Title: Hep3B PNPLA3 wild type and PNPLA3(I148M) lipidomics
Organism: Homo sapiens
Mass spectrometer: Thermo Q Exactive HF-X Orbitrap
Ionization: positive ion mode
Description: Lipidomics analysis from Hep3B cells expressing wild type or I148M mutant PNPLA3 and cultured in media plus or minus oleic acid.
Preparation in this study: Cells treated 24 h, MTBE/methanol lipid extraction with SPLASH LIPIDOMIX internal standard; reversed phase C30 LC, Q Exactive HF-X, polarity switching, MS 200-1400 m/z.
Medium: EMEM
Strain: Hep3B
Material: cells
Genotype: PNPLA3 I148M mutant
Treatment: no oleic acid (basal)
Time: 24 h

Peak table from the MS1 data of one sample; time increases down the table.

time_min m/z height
2.21 511.3032 5.9e5
2.24 302.3053 1.8e6
2.26 702.5358 1.3e6
2.26 508.3398 1.3e6
2.33 546.3554 7.5e5
2.35 483.4081 6.3e5
2.41 438.3787 1.1e6
2.43 402.3579 7.6e5
2.44 526.4311 2.3e6
2.44 530.3483 1.7e6
2.44 485.2895 1.2e6
2.44 502.3161 1.2e6
2.44 529.3272 1.1e6
2.46 688.5201 1.4e6
2.49 644.4939 1.9e6
2.49 482.4048 1.9e6
2.49 394.3525 7.3e5
2.50 400.3417 7.5e6
2.50 350.3261 9.4e5
2.52 600.4676 2.7e6
2.52 311.2556 6.3e5
2.56 556.4414 3.2e6
2.56 493.1221 8.7e5
2.56 499.5871 8.6e5
2.56 452.3365 5.8e5
2.58 534.2948 2.0e6
2.58 429.2607 1.8e6
2.58 229.6741 9.5e5
2.58 991.6719 8.9e5
2.58 540.3768 6.7e5
2.59 512.4153 3.8e6
2.59 502.3469 1.1e6
2.59 478.3287 9.7e5
2.59 459.2478 6.9e5
2.59 286.3100 6.2e5
2.62 476.2743 2.2e6
2.62 313.2732 1.9e6
2.62 436.2814 6.4e5
2.64 468.3890 3.4e6
2.64 716.5512 8.8e5
